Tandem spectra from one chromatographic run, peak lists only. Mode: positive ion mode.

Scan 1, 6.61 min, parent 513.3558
Ion m/z | rel_int
513.3547 | 100
511.3382 | 10
496.3982 | 5
495.3916 | 9
474.3587 | 3
455.3154 | 5
415.7788 | 8
415.2681 | 4
406.7555 | 6
399.7289 | 4
397.2678 | 5
395.2617 | 5
345.0998 | 3
327.2111 | 5
305.2411 | 4
299.2270 | 3
293.2196 | 3
283.1730 | 3
279.2052 | 3
277.1610 | 4
254.1493 | 4
247.1366 | 3
219.2067 | 3
212.2135 | 3
177.1082 | 5
166.0877 | 3
142.9462 | 3
133.0845 | 7

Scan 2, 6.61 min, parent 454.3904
Ion m/z | rel_int
454.3867 | 100
451.2091 | 6
435.3328 | 7
409.2654 | 7
359.1943 | 7
347.2082 | 7
291.2369 | 6
271.1533 | 7
263.1949 | 6
255.2376 | 7
239.0956 | 6
227.2014 | 8
222.1365 | 7
217.0821 | 7
215.1975 | 7
203.1374 | 7
199.0606 | 6
192.1813 | 7
191.1739 | 13
161.0900 | 6
158.1262 | 6
149.1315 | 7
149.0938 | 6
146.0915 | 9
143.0698 | 6
127.1115 | 6
113.1325 | 7
111.1157 | 6

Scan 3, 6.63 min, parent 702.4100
Ion m/z | rel_int
686.5197 | 2
685.4982 | 4
621.3976 | 5
607.4313 | 8
606.4282 | 38
605.4233 | 100
602.4683 | 4
587.4106 | 3
375.2486 | 2
265.1517 | 2
207.0550 | 2
133.0865 | 2

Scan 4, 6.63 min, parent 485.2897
Ion m/z | rel_int
485.2864 | 100
483.3752 | 10
483.3094 | 9
467.2984 | 10
466.3841 | 19
465.3751 | 21
386.2386 | 10
345.2551 | 8
314.2687 | 8
298.2821 | 10
293.2049 | 12
287.2010 | 13
286.1891 | 12
283.1732 | 26
223.0944 | 67
215.2101 | 9
191.0888 | 8
191.0668 | 8
149.0550 | 8
143.1032 | 8
142.1203 | 9
139.1097 | 8
135.1172 | 8
131.0713 | 8
130.0762 | 8
123.0438 | 13
117.0677 | 8
105.0682 | 8

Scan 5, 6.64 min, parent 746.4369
Ion m/z | rel_int
729.5417 | 5
652.4600 | 3
651.4557 | 10
650.4509 | 33
649.4504 | 100
647.5049 | 2
646.4960 | 2
645.4872 | 4
644.4924 | 2
631.4437 | 5
406.7957 | 2
396.2545 | 2
353.2170 | 4
315.2834 | 3

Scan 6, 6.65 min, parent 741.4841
Ion m/z | rel_int
738.4667 | 11
725.4497 | 8
724.2346 | 9
714.9761 | 9
694.9541 | 10
689.9108 | 9
649.4482 | 84
647.4940 | 9
646.4986 | 15
645.4938 | 39
644.4940 | 100
602.1012 | 8
487.2364 | 9
450.2849 | 9
377.2267 | 8
353.1386 | 8
343.9005 | 8
307.9949 | 8
289.8950 | 10
245.2214 | 8
233.0707 | 16
221.1450 | 10
207.0495 | 8
195.1362 | 9
189.0385 | 8
152.0628 | 8
151.0398 | 10
133.0888 | 8

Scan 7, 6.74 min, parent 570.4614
Ion m/z | rel_int
570.4577 | 100
568.4131 | 9
568.3553 | 11
555.4415 | 10
554.4331 | 38
553.4331 | 67
372.2300 | 8
371.2259 | 33
336.6828 | 8
325.1461 | 7
322.2661 | 11
310.1899 | 7
308.6686 | 8
307.1336 | 12
306.1254 | 10
275.1948 | 8
227.1815 | 7
226.0711 | 8
221.1402 | 24
182.1349 | 8
177.1129 | 23
172.1077 | 7
158.0062 | 8
134.0907 | 8
133.0850 | 27
126.0713 | 8
122.1027 | 8
108.0604 | 9

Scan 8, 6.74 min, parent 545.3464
Ion m/z | rel_int
545.3459 | 100
543.3815 | 12
543.3205 | 7
487.3058 | 6
447.2672 | 5
429.2645 | 6
388.2510 | 6
387.2495 | 11
386.2361 | 4
379.2141 | 5
371.2170 | 8
358.2580 | 5
345.2401 | 5
343.2243 | 12
332.2252 | 5
331.2252 | 6
330.2166 | 14
329.2081 | 59
313.2278 | 5
309.1722 | 31
303.1897 | 5
301.1783 | 4
292.1653 | 6
291.1659 | 22
286.1900 | 4
259.1336 | 5
237.1082 | 6
187.1419 | 6

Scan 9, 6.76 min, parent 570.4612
Ion m/z | rel_int
570.4582 | 100
568.4277 | 5
555.4401 | 4
554.4328 | 20
553.4320 | 73
552.4316 | 4
371.2265 | 11
350.8335 | 5
327.2083 | 6
319.2260 | 5
315.2877 | 7
303.1814 | 4
299.1936 | 8
283.1717 | 4
282.1449 | 4
277.2140 | 6
273.1115 | 4
271.2596 | 7
243.1602 | 4
239.1492 | 4
224.0490 | 4
177.1137 | 7
149.1375 | 4
148.1219 | 5
141.0888 | 5
131.0736 | 4
105.0662 | 7
99.0434 | 4

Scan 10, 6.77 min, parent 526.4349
Ion m/z | rel_int
526.4309 | 82
524.2242 | 15
523.2265 | 25
511.4077 | 15
510.4093 | 22
509.4033 | 100
506.3499 | 11
490.3588 | 10
489.3571 | 11
471.3021 | 18
453.2939 | 13
413.2561 | 11
343.2238 | 10
328.2078 | 19
327.1989 | 39
315.2883 | 10
313.2112 | 18
283.1782 | 14
271.2664 | 15
265.1645 | 11
230.2003 | 10
221.1348 | 10
183.2141 | 10
177.1122 | 13
159.1003 | 11
143.1073 | 24
133.0881 | 17
107.0845 | 18

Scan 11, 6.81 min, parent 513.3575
Ion m/z | rel_int
513.3542 | 100
511.3486 | 8
510.3332 | 2
499.2341 | 3
495.3715 | 3
458.3275 | 3
457.3211 | 6
456.3212 | 3
455.3102 | 5
439.2845 | 4
400.2916 | 3
399.2874 | 5
398.2745 | 3
397.2723 | 5
377.1945 | 18
372.2582 | 3
275.1920 | 3
265.1696 | 2
245.1530 | 3
203.1035 | 2
178.0947 | 4
177.0911 | 54
173.1291 | 2
143.1064 | 4
141.1185 | 3
125.0948 | 4
105.0337 | 18
99.0493 | 4

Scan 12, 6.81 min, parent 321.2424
Ion m/z | rel_int
321.2388 | 100
319.2253 | 8
319.1790 | 8
315.1949 | 15
305.2503 | 20
303.2680 | 8
301.2356 | 7
297.1702 | 8
287.2451 | 11
204.1844 | 10
201.1644 | 7
171.0999 | 8
157.0805 | 7
155.1479 | 7
151.1186 | 7
147.1190 | 9
143.0057 | 10
139.1050 | 10
137.1399 | 8
135.0779 | 8
133.1118 | 7
123.1199 | 8
109.1067 | 9
98.9900 | 10
91.0516 | 8

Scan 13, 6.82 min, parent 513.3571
Ion m/z | rel_int
513.3556 | 100
511.3412 | 8
510.4400 | 4
456.3213 | 3
455.3122 | 10
454.3367 | 3
397.2699 | 8
371.2521 | 3
355.2566 | 3
328.1684 | 3
277.1492 | 3
265.0628 | 3
264.1637 | 3
249.1475 | 3
226.1639 | 3
217.1161 | 3
178.0962 | 3
177.0923 | 12
175.0967 | 3
147.0761 | 5
137.0911 | 3
136.1174 | 3
135.1149 | 3
123.0430 | 3
122.1028 | 3
119.0877 | 4
107.0826 | 4
105.0341 | 5

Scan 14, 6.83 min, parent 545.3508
Ion m/z | rel_int
545.3466 | 100
543.3319 | 7
429.2693 | 5
405.2575 | 5
387.2459 | 17
371.2234 | 9
369.2354 | 5
357.2313 | 8
343.2225 | 6
331.2115 | 6
330.2124 | 8
329.2095 | 24
309.1701 | 5
306.1160 | 6
303.1939 | 9
300.2023 | 7
287.1917 | 10
286.1882 | 11
285.1799 | 6
283.1525 | 5
243.1672 | 6
234.1580 | 6
219.1757 | 12
217.1141 | 7
207.1068 | 5
193.0893 | 5
167.0695 | 6
123.0403 | 9

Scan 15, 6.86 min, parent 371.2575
Ion m/z | rel_int
371.2563 | 100
369.3871 | 10
369.2333 | 4
354.3632 | 4
353.2695 | 3
347.2047 | 2
325.2503 | 3
324.3298 | 4
316.1890 | 3
306.2390 | 3
286.0018 | 3
282.1349 | 3
268.2734 | 3
263.2306 | 3
259.2780 | 4
254.2509 | 4
225.1037 | 2
191.1411 | 3
173.1527 | 3
164.1426 | 2
161.1356 | 3
153.0771 | 4
147.1123 | 2
133.1026 | 4
129.0714 | 3
119.0855 | 3
107.0872 | 3
106.0733 | 3

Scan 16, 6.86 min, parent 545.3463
Ion m/z | rel_int
545.3453 | 100
543.3419 | 6
501.2565 | 4
429.2554 | 6
387.2513 | 16
371.2692 | 4
371.2155 | 5
370.2509 | 4
343.2328 | 6
330.2098 | 6
329.2079 | 25
297.1721 | 6
287.1910 | 5
286.1925 | 17
285.1846 | 10
283.1537 | 5
243.1688 | 9
225.1069 | 6
218.1271 | 5
217.1208 | 22
204.1106 | 6
203.1148 | 4
197.0825 | 4
177.0859 | 5
149.0557 | 10
123.0410 | 20
97.0649 | 4
95.0811 | 4

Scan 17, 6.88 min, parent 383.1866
Ion m/z | rel_int
383.1815 | 100
381.3490 | 18
381.2732 | 10
362.2571 | 11
335.1382 | 9
322.1206 | 8
317.1373 | 8
312.0418 | 9
309.1756 | 8
300.1428 | 8
297.2565 | 9
243.0563 | 9
213.1618 | 9
203.0129 | 8
201.1645 | 9
201.0114 | 11
183.0216 | 9
155.9612 | 9
148.1220 | 12
143.0866 | 8
133.1004 | 8
131.0827 | 8
125.1356 | 9
121.0973 | 10
120.0640 | 16
112.0819 | 9
106.0692 | 9
95.0505 | 9

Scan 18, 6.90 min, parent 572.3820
Ion m/z | rel_int
572.3801 | 100
570.4477 | 12
406.2303 | 6
322.2339 | 12
321.2379 | 25
320.2462 | 10
319.2243 | 15
280.1049 | 7
277.1347 | 7
275.0996 | 7
273.1279 | 7
256.1852 | 7
221.1421 | 7
218.0985 | 7
197.1216 | 7
183.1076 | 6
183.0296 | 7
175.1493 | 6
173.1004 | 6
154.0898 | 6
151.0789 | 7
139.0732 | 7
123.1155 | 7
107.0893 | 9
104.0680 | 8
101.0598 | 11
101.0239 | 7
99.0830 | 6

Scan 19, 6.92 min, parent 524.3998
Ion m/z | rel_int
524.3954 | 8
509.4086 | 6
491.3687 | 7
489.3453 | 11
453.2939 | 6
444.3424 | 5
443.3387 | 8
361.2776 | 7
275.1968 | 12
250.0803 | 5
227.1646 | 6
209.1529 | 14
193.1596 | 7
191.1823 | 5
191.1402 | 5
175.1098 | 10
163.1110 | 5
157.1023 | 10
145.1016 | 6
144.1124 | 8
143.1067 | 100
139.1107 | 7
131.0844 | 5
126.1000 | 8
125.0959 | 30
121.1017 | 6
109.0998 | 6
107.0853 | 6

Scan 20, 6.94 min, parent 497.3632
Ion m/z | rel_int
497.3597 | 100
495.4379 | 6
495.3457 | 15
494.3307 | 5
473.1431 | 6
441.3751 | 6
437.3470 | 5
395.1790 | 6
382.2246 | 6
299.0862 | 6
297.1536 | 8
292.2321 | 7
255.2028 | 7
246.1408 | 7
229.1092 | 8
228.1326 | 7
223.2076 | 7
213.1299 | 9
183.0377 | 8
175.1546 | 7
161.1356 | 8
147.1171 | 15
145.0649 | 7
109.1005 | 9
107.0872 | 7

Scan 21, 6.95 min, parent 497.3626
Ion m/z | rel_int
497.3615 | 100
495.3573 | 11
481.3562 | 4
478.3207 | 5
453.3290 | 4
441.3646 | 7
395.8235 | 4
387.7210 | 4
371.3344 | 4
366.1498 | 4
355.2865 | 4
321.1721 | 4
320.1645 | 4
303.1828 | 7
287.1495 | 4
268.1662 | 4
267.1562 | 4
230.2033 | 4
211.1347 | 4
206.0952 | 4
203.1375 | 4
179.0758 | 4
165.0864 | 4
147.1026 | 4
128.1042 | 4
123.1155 | 4
115.0544 | 4
107.0893 | 4

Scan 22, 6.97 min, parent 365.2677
Ion m/z | rel_int
365.2654 | 100
363.2669 | 18
344.1719 | 24
339.1682 | 33
321.1554 | 55
317.1816 | 12
303.1446 | 49
301.1472 | 13
286.1396 | 9
285.1368 | 35
283.1316 | 11
253.0571 | 9
251.0498 | 11
243.0971 | 10
215.1255 | 9
208.1122 | 9
184.9939 | 12
183.0598 | 9
181.0847 | 9
174.9896 | 15
170.0119 | 11
158.0113 | 11
147.1219 | 9
146.9917 | 12
140.9943 | 9
130.9956 | 10
121.0943 | 9
101.9833 | 9

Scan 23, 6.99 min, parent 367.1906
Ion m/z | rel_int
365.2645 | 100
365.2139 | 7
365.1331 | 48
364.2796 | 18
346.1704 | 10
344.1676 | 14
341.1595 | 14
339.1672 | 26
323.1470 | 9
321.1557 | 32
319.1560 | 8
305.1396 | 13
303.1809 | 9
303.1475 | 21
285.1345 | 26
230.0675 | 7
205.1657 | 6
183.0753 | 7
174.9924 | 12
156.9804 | 8
154.0898 | 7
142.9949 | 9
141.9568 | 7
140.9871 | 7
128.9863 | 9
122.9765 | 7
116.9720 | 11
111.0424 | 8

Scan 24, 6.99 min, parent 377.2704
Ion m/z | rel_int
377.2652 | 100
375.2639 | 3
375.1946 | 3
374.2748 | 3
339.2598 | 4
335.2521 | 3
330.1522 | 3
305.2258 | 3
292.2184 | 3
289.2421 | 4
281.2519 | 4
247.2462 | 3
223.1779 | 3
220.0967 | 3
198.0130 | 3
195.1487 | 4
192.1456 | 3
177.0938 | 3
167.0915 | 3
166.0868 | 20
151.1033 | 5
145.1032 | 3
137.1281 | 4
121.0805 | 5
120.0812 | 34
106.0384 | 4
103.0523 | 5
75.0086 | 4

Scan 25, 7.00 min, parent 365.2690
Ion m/z | rel_int
365.2662 | 100
363.2734 | 5
362.2685 | 5
349.2751 | 4
345.2348 | 3
344.1735 | 5
341.1816 | 4
339.1678 | 7
337.1766 | 3
335.1722 | 5
326.1676 | 3
323.2538 | 5
323.0812 | 4
321.1572 | 9
319.1573 | 3
303.1411 | 10
302.1451 | 3
285.1697 | 3
285.1353 | 6
217.1601 | 3
197.0627 | 3
183.9804 | 4
174.9924 | 3
173.0095 | 7
165.0891 | 3
156.9859 | 4
140.9863 | 7
95.0826 | 3

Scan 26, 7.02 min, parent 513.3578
Ion m/z | rel_int
513.3541 | 100
511.3391 | 11
498.4430 | 3
463.7926 | 2
456.3076 | 3
455.3130 | 8
429.2403 | 3
415.2889 | 4
400.2821 | 4
398.2777 | 6
397.2715 | 6
372.2316 | 2
371.2486 | 3
355.2679 | 3
350.9231 | 3
343.2339 | 3
339.2238 | 2
304.2037 | 2
272.1760 | 2
267.1605 | 5
267.1255 | 2
258.1888 | 4
225.1486 | 2
217.1169 | 3
215.1742 | 2
141.0487 | 3
112.1219 | 3
111.0802 | 3

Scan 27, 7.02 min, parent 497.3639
Ion m/z | rel_int
497.3593 | 100
495.3391 | 20
495.2600 | 6
481.3712 | 6
478.3036 | 7
435.1674 | 6
371.2617 | 6
328.2117 | 6
313.2758 | 7
303.1745 | 6
283.1746 | 6
283.1512 | 6
275.1591 | 6
255.2151 | 4
252.2198 | 8
235.2106 | 7
231.1969 | 8
230.1611 | 6
227.0589 | 7
218.9480 | 7
216.1855 | 7
199.1253 | 7
190.0926 | 7
177.0913 | 7
147.1147 | 6

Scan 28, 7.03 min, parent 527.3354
Ion m/z | rel_int
527.3294 | 100
525.3084 | 33
511.3330 | 20
509.4112 | 22
472.3318 | 19
469.2889 | 31
454.3201 | 25
413.2689 | 25
411.2572 | 27
397.2529 | 17
387.2502 | 29
371.2628 | 23
368.2322 | 35
329.2056 | 37
313.2112 | 24
309.1896 | 17
301.1754 | 21
267.1630 | 20
233.0792 | 24
230.9460 | 17
227.1650 | 69
210.1548 | 26
209.1505 | 26
191.1109 | 18
143.1073 | 20
127.1128 | 24
127.0758 | 25
121.0681 | 18

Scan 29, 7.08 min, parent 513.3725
Ion m/z | rel_int
511.3354 | 100
508.5022 | 22
475.3489 | 21
456.3193 | 31
455.3121 | 33
454.3102 | 18
431.2524 | 18
411.2936 | 41
398.2668 | 28
397.2705 | 77
378.3242 | 23
371.2570 | 29
363.2338 | 18
347.2046 | 18
299.1584 | 22
278.2578 | 20
267.1610 | 18
251.2292 | 25
251.1189 | 17
245.1529 | 20
225.1365 | 18
221.1095 | 19
216.1123 | 17
199.1420 | 20
175.1113 | 21
147.1146 | 19
135.1149 | 22
125.0555 | 17

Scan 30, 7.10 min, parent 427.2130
Ion m/z | rel_int
427.2091 | 100
425.3495 | 8
425.1346 | 8
409.3583 | 7
343.2334 | 8
337.2010 | 9
326.2795 | 8
315.1643 | 8
311.2342 | 8
310.2739 | 10
296.2645 | 10
290.2842 | 9
282.2783 | 8
280.1079 | 9
257.2170 | 9
254.1017 | 8
239.2293 | 7
233.1174 | 8
223.1451 | 8
191.1491 | 8
175.1465 | 10
166.0687 | 8
113.0965 | 8

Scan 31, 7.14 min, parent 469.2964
Ion m/z | rel_int
469.2920 | 87
466.3394 | 9
453.3127 | 8
451.3512 | 8
451.3190 | 5
435.3577 | 7
429.2063 | 29
428.2143 | 35
427.2097 | 100
348.3539 | 6
325.2698 | 8
325.2430 | 5
321.2467 | 6
314.2107 | 6
313.2080 | 19
221.1390 | 8
210.1218 | 8
193.1638 | 6
190.0211 | 6
175.1145 | 5
158.1062 | 6
155.1007 | 7
147.0760 | 6
145.0648 | 6
139.1190 | 7
135.1194 | 6
125.1003 | 6
121.1008 | 6

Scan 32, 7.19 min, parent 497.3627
Ion m/z | rel_int
497.3583 | 100
495.3382 | 8
427.2094 | 6
299.1961 | 6
283.1708 | 7
273.2065 | 6
261.2372 | 9
256.2391 | 6
255.2308 | 20
254.3045 | 6
243.2273 | 8
241.2122 | 6
238.2231 | 10
237.2232 | 37
226.2175 | 6
219.2110 | 9
204.1871 | 7
195.2194 | 7
179.1155 | 6
163.1455 | 6
157.1601 | 7
157.1202 | 14
149.0937 | 6
121.1017 | 6
117.0569 | 6
109.1066 | 7
105.0335 | 6
97.0648 | 7

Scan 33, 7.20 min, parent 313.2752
Ion m/z | rel_int
313.2733 | 100
311.1630 | 70
297.2526 | 6
293.1690 | 6
271.2307 | 15
259.1272 | 6
257.2468 | 9
239.2349 | 8
232.0527 | 5
219.2141 | 9
196.0710 | 6
177.0539 | 7
161.0947 | 19
155.1812 | 6
151.1097 | 6
149.0625 | 5
149.0208 | 5
139.1125 | 6
135.0430 | 33
125.0607 | 5
123.1157 | 9
119.0810 | 5
118.0779 | 9
116.0523 | 6
115.0564 | 6
110.1057 | 10
109.0995 | 7
105.0701 | 6

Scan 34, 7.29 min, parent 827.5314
Ion m/z | rel_int
827.5231 | 3
824.5482 | 2
661.3096 | 2
547.3825 | 2
533.2805 | 2
531.2943 | 2
514.3683 | 2
492.4598 | 2
474.2525 | 4
473.2380 | 18
472.2407 | 29
471.2376 | 100
471.1099 | 3
467.3058 | 3
466.2191 | 3
391.2806 | 4
377.3506 | 3
369.2883 | 3
347.2517 | 4
338.0964 | 3
335.1491 | 3
321.1792 | 2
311.1878 | 4
303.1192 | 2
291.2270 | 2
263.0791 | 3
147.1147 | 3
142.9370 | 7

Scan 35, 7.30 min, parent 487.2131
Ion m/z | rel_int
487.2091 | 100
485.2863 | 12
453.3400 | 5
383.2511 | 5
347.3146 | 6
322.7449 | 5
262.2491 | 9
261.2411 | 15
251.0880 | 16
247.1719 | 5
245.2374 | 12
244.2371 | 17
243.2298 | 63
227.2234 | 5
226.2230 | 17
225.2200 | 75
215.1644 | 7
203.1089 | 5
198.0352 | 4
173.1499 | 7
166.0917 | 4
165.1657 | 4
155.1576 | 5
152.0971 | 5
136.9420 | 4
123.0404 | 8
121.0636 | 5
107.0850 | 5

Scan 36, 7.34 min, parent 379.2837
Ion m/z | rel_int
379.2812 | 100
358.7801 | 3
353.1820 | 6
349.2266 | 3
339.1599 | 4
337.1655 | 11
337.1313 | 4
335.1708 | 8
317.1631 | 4
315.1574 | 3
299.1610 | 3
251.0885 | 9
250.0847 | 73
241.0580 | 4
233.0783 | 7
232.0779 | 19
217.0398 | 3
207.1754 | 3
204.0803 | 7
203.0698 | 5
201.0234 | 3
199.0270 | 4
191.1822 | 3
191.0060 | 3
189.0048 | 4
178.0741 | 3
130.9962 | 5
128.0502 | 3

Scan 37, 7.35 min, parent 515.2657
Ion m/z | rel_int
515.2614 | 100
513.3530 | 17
512.3517 | 3
457.3148 | 1
456.3145 | 1
455.3130 | 7
454.3014 | 2
439.2792 | 1
436.4009 | 2
435.3118 | 1
430.3076 | 1
425.3147 | 1
411.3094 | 2
399.2752 | 1
398.2739 | 3
397.2688 | 7
371.2578 | 1
357.2358 | 1
347.2514 | 1
321.1655 | 1
303.2307 | 1
293.2015 | 1
259.1394 | 1
195.0585 | 1
177.0876 | 1
142.9392 | 3
121.0987 | 1
107.0086 | 1

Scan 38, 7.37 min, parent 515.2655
Ion m/z | rel_int
515.2603 | 100
513.3531 | 14
512.3401 | 2
456.3185 | 1
455.3120 | 4
454.3047 | 1
439.2790 | 1
437.2932 | 1
436.3971 | 2
425.2946 | 1
412.2988 | 1
411.3028 | 2
399.2788 | 1
398.2734 | 5
397.2699 | 7
391.3471 | 1
391.2668 | 1
371.2569 | 2
347.2498 | 2
321.1674 | 1
303.1958 | 2
285.1704 | 1
259.1691 | 1
245.1561 | 1
211.1723 | 1
199.1000 | 1
165.1273 | 1
142.9380 | 5

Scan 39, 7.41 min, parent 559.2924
Ion m/z | rel_int
559.2891 | 100
557.3959 | 4
556.3781 | 5
517.2703 | 5
516.2598 | 8
515.2642 | 12
480.3233 | 4
479.3354 | 5
421.2416 | 4
411.3117 | 4
365.2016 | 4
347.2528 | 4
328.0136 | 4
275.1724 | 5
238.1898 | 4
223.0890 | 4
211.1002 | 4
208.1382 | 4
195.1114 | 4
193.0839 | 4
193.0480 | 4
189.1071 | 5
169.0646 | 4
163.1077 | 4
143.1104 | 4
142.9392 | 8
139.0160 | 4
99.0870 | 4

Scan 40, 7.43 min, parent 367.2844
Ion m/z | rel_int
367.2815 | 100
365.2713 | 6
365.1321 | 31
344.1861 | 4
325.2001 | 4
325.1560 | 7
324.0038 | 4
321.1436 | 5
309.1405 | 6
270.1853 | 4
251.2355 | 4
225.0560 | 4
220.0466 | 5
218.0457 | 4
217.0413 | 6
211.2445 | 4
199.0300 | 6
191.0146 | 5
180.9884 | 5
171.1051 | 5
151.9894 | 4
151.0912 | 4
142.9344 | 4
132.9949 | 5
130.0445 | 4
118.9706 | 6
117.9946 | 4
116.9710 | 4

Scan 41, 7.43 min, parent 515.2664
Ion m/z | rel_int
515.2631 | 100
513.3517 | 71
513.1802 | 4
483.2731 | 4
456.3201 | 9
455.3172 | 18
437.2891 | 4
436.3723 | 17
435.3669 | 44
429.2970 | 8
415.3014 | 5
398.2719 | 4
397.2686 | 13
385.2508 | 4
371.2544 | 7
367.3492 | 6
347.3196 | 6
321.1734 | 7
240.1588 | 7
239.1473 | 23
211.1665 | 4
207.1011 | 4
201.9745 | 4
195.1197 | 6
191.1795 | 4
177.1106 | 8
142.9390 | 10
133.0856 | 5

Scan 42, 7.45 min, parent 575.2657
Ion m/z | rel_int
575.2645 | 100
573.2506 | 4
572.2480 | 4
572.1871 | 3
495.2785 | 3
482.3600 | 3
479.3857 | 3
476.3834 | 3
353.2508 | 3
338.2060 | 5
329.1487 | 3
325.2037 | 8
319.1889 | 3
309.2842 | 3
307.1994 | 3
302.1230 | 3
269.1732 | 3
261.1038 | 3
251.0244 | 3
246.2343 | 3
245.0751 | 4
224.0550 | 3
214.0306 | 3
209.0138 | 3
201.0657 | 4
201.0404 | 3
178.9614 | 4
109.0652 | 4

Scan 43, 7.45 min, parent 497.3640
Ion m/z | rel_int
497.3589 | 100
495.3392 | 39
481.2908 | 4
439.3162 | 6
423.3045 | 5
414.3290 | 6
382.2773 | 8
381.2769 | 29
353.2732 | 4
327.2325 | 5
285.2760 | 5
283.8272 | 5
266.9597 | 4
261.1702 | 4
255.2155 | 5
245.1747 | 4
237.1843 | 4
226.1519 | 4
221.1451 | 4
212.0370 | 5
191.0558 | 5
181.0820 | 4
176.1189 | 4
165.0870 | 4
141.1124 | 5
125.0933 | 4
123.0383 | 4
95.0850 | 4

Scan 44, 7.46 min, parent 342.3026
Ion m/z | rel_int
340.3925 | 100
337.2086 | 6
327.2924 | 12
327.2002 | 12
325.2790 | 9
325.2073 | 10
325.1549 | 6
324.2578 | 9
303.2299 | 14
279.2278 | 27
271.2701 | 7
267.2716 | 5
263.2355 | 14
252.0934 | 9
224.0817 | 8
219.1686 | 7
197.1578 | 7
155.1850 | 8
141.1643 | 18
138.1336 | 8
117.0312 | 11
114.1010 | 9
105.0326 | 16

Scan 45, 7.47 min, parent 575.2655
Ion m/z | rel_int
575.2625 | 100
573.2468 | 8
568.9054 | 3
496.4189 | 5
493.3341 | 3
480.4046 | 3
479.3848 | 8
436.3582 | 7
325.2048 | 9
319.1904 | 3
318.2143 | 3
315.0022 | 3
307.1912 | 6
253.1741 | 3
241.0950 | 3
217.0837 | 3
207.9946 | 3
207.0009 | 3
200.0633 | 3
163.9669 | 3
162.9704 | 4
154.9819 | 3
148.9773 | 3
137.1306 | 4
136.9491 | 3
133.0865 | 3
125.0621 | 3
102.0677 | 3

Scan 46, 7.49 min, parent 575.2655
Ion m/z | rel_int
575.2619 | 100
573.2490 | 10
572.2632 | 12
557.4291 | 8
497.4227 | 58
496.4170 | 90
480.3949 | 36
479.3949 | 79
391.3270 | 8
372.2198 | 9
347.1899 | 8
333.1356 | 9
326.2119 | 13
325.2042 | 18
319.1992 | 13
307.2069 | 9
305.1648 | 8
304.9634 | 8
294.1589 | 8
291.2235 | 8
291.1828 | 9
285.2760 | 12
254.1494 | 9
151.1082 | 8
139.0136 | 12
133.0872 | 11
119.0877 | 9
118.0745 | 8

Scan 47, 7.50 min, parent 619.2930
Ion m/z | rel_int
619.2894 | 100
617.4036 | 6
599.5096 | 6
575.4241 | 8
540.4332 | 9
523.4144 | 5
480.8070 | 5
400.2100 | 5
377.1942 | 7
361.6822 | 5
359.1646 | 5
343.2177 | 11
325.2072 | 11
322.1563 | 5
313.2371 | 5
308.2010 | 5
307.2028 | 5
276.0767 | 5
265.0887 | 6
262.1384 | 5
243.9406 | 7
206.0610 | 5
204.9808 | 5
177.0927 | 5
165.0175 | 5
133.0316 | 5
125.0911 | 5
95.0850 | 5

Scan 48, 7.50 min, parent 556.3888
Ion m/z | rel_int
556.3850 | 38
554.4308 | 14
554.3682 | 12
515.2529 | 10
480.4211 | 22
479.3921 | 100
479.3358 | 11
455.3349 | 36
439.3419 | 20
435.3096 | 15
411.3100 | 15
391.2786 | 30
347.2530 | 18
283.1772 | 34
267.0800 | 10
266.9858 | 10
221.1422 | 16
220.1293 | 10
197.2277 | 17
191.0807 | 10
142.9380 | 42
135.1104 | 10
133.0838 | 21
132.1044 | 10
131.0077 | 16
123.0427 | 15
119.0791 | 10
112.9910 | 10

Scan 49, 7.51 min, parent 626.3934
Ion m/z | rel_int
624.4266 | 6
623.4042 | 7
623.0336 | 5
582.4291 | 5
564.3295 | 5
546.3984 | 17
545.4061 | 27
503.3746 | 6
502.3778 | 33
501.3751 | 100
486.3025 | 5
371.2119 | 5
361.1847 | 4
337.2068 | 11
333.1721 | 4
317.1551 | 4
310.1517 | 4
249.1852 | 4
231.1032 | 5
219.2099 | 4
196.0568 | 5
183.9804 | 5
161.0902 | 5
141.1077 | 5
135.0780 | 5
125.0956 | 5
112.0882 | 5
109.1005 | 5

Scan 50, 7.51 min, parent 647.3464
Ion m/z | rel_int
647.3417 | 100
543.3925 | 9
528.3961 | 13
527.3926 | 20
524.4492 | 7
500.3669 | 6
478.3514 | 7
463.3131 | 6
384.2292 | 6
367.2846 | 9
355.1818 | 7
350.2159 | 6
340.2055 | 6
325.2107 | 9
317.7005 | 6
288.1497 | 6
285.8507 | 6
247.1400 | 6
239.0870 | 8
227.1458 | 6
201.1645 | 6
186.0438 | 6
176.1058 | 7
171.0999 | 6
161.9923 | 6
149.0988 | 6
124.0792 | 6
93.0737 | 7

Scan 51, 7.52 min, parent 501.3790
Ion m/z | rel_int
501.3738 | 100
499.3711 | 12
498.4251 | 1
498.3630 | 8
484.3270 | 1
449.3616 | 1
441.0765 | 1
436.3916 | 1
386.9072 | 1
371.3344 | 1
338.3231 | 1
333.2808 | 1
295.1931 | 1
287.2675 | 1
284.9773 | 1
269.1471 | 2
266.1742 | 1
239.2354 | 1
207.0954 | 1
195.1613 | 2
189.1042 | 2
178.0901 | 2
165.0890 | 2
134.9509 | 1
103.0543 | 1
101.0379 | 2
95.0850 | 1
94.0738 | 1

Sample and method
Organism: Homo sapiens
Acquired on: maXis
Preparation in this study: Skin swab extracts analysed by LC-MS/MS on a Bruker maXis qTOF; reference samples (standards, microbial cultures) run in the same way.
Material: skin swab
Dataset: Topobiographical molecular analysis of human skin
